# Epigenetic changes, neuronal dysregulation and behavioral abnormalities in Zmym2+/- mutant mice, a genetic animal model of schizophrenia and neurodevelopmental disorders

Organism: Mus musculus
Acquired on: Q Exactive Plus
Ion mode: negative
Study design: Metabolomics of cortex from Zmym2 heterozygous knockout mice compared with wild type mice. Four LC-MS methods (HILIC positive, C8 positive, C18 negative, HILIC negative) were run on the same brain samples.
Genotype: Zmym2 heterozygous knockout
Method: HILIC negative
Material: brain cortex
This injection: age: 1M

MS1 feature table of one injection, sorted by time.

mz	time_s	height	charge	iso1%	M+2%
501.198	186	2.6e5	-	-	-
327.804	186	2.4e5	-	-	-
653.457	186	2.0e5	-	-	-
456.285	186	2.0e5	-	-	-
78.724	186	1.9e5	-	-	-
297.281	186	1.4e5	-	-	-
229.196	186	7.0e5	-	-	-
297.244	186	5.4e5	-	-	-
297.138	186	4.4e5	-	-	-
326.660	186	4.4e5	-	-	-
236.106	186	3.0e5	-	-	-
81.810	186	2.7e5	-	-	-
410.240	186	2.6e5	-	-	-
281.228	186	1.7e5	-	-	-
221.155	186	1.7e5	-	-	-
301.955	186	1.5e5	-	-	-
308.268	186	6.9e5	-	-	-
325.217	186	4.8e5	-	-	-
197.155	186	4.3e5	-	-	-
241.145	186	3.8e5	-	-	-
75.810	186	1.1e6	-	-	-
509.289	186	5.1e5	-	-	-
531.272	186	1.7e5	-	-	-
483.297	187	3.0e5	-	-	-
73.125	187	3.0e5	-	-	-
386.240	187	9.3e5	-	-	-
102.056	187	3.0e5	-	-	-
515.305	187	2.9e5	-	-	-
115.059	187	7.8e5	-	-	-
303.575	187	3.8e5	-	-	-
423.096	187	8.8e5	-	-	-
205.196	187	4.4e5	-	-	-
76.060	187	2.9e5	-	-	-
75.810	188	1.3e6	-	-	-
303.742	188	1.2e6	1	25	-
303.752	188	6.4e5	-	-	-
282.802	188	5.9e5	-	-	-
483.273	188	4.7e5	-	-	-
295.265	188	4.7e5	-	-	-
303.721	188	4.4e5	-	-	-
302.895	188	3.9e5	-	-	-
128.035	188	8.7e5	-	-	-
242.080	188	6.6e5	-	-	-
629.457	188	6.1e5	1	63	-
302.221	188	6.0e5	-	-	-
301.954	188	3.7e5	-	-	-
607.473	188	3.6e5	-	-	-
73.250	188	1.6e5	-	-	-
293.176	188	8.2e5	-	-	-
477.199	188	4.9e5	-	-	-
73.126	188	4.3e5	-	-	-
302.891	188	3.4e5	-	-	-
303.571	188	3.2e5	-	-	-
422.099	188	2.4e5	-	-	-
365.268	188	8.3e5	-	-	-
259.237	188	3.3e5	-	-	-
316.117	188	3.3e5	-	-	-
283.724	188	2.6e5	-	-	-
280.792	189	8.6e5	-	-	-
461.254	189	5.0e5	-	-	-
281.703	189	5.0e5	-	-	-
317.213	189	3.6e5	-	-	-
221.155	189	3.1e5	-	-	-
70.817	189	2.9e5	-	-	-
72.984	189	2.7e5	-	-	-
283.731	189	2.6e5	-	-	-
363.252	189	1.3e6	1	19	-
271.228	189	5.2e5	-	-	-
242.176	189	5.1e5	-	-	-
70.313	189	4.5e5	-	-	-
288.083	189	1.1e6	-	-	-
208.073	189	3.0e5	-	-	-
150.040	190	3.3e5	-	-	-
157.013	190	2.3e5	-	-	-
220.009	191	9.2e5	-	-	-
309.026	191	2.4e5	-	-	-
165.034	191	1.8e5	-	-	-
180.060	191	1.6e5	-	-	-
337.237	191	9.5e5	1	22	-
254.838	191	6.8e5	-	-	-
255.626	191	4.0e5	-	-	-
100.040	191	3.9e5	-	-	-
351.221	191	2.8e5	-	-	-
133.016	191	1.8e5	-	-	-
102.056	191	1.8e5	-	-	-
245.151	191	1.4e5	-	-	-
482.120	191	1.4e5	-	-	-
413.254	191	1.1e5	-	-	-
249.186	191	2.6e5	-	-	-
254.971	191	1.6e5	-	-	-
374.170	191	1.4e5	-	-	-
134.651	191	1.2e5	-	-	-
344.232	192	2.8e5	-	-	-
451.073	192	1.7e5	-	-	-
294.056	192	4.5e5	-	-	-
342.265	192	1.9e5	-	-	-
246.075	192	1.4e5	-	-	-
93.029	192	4.8e5	-	-	-
239.202	192	1.4e5	-	-	-
208.069	192	1.8e5	-	-	-
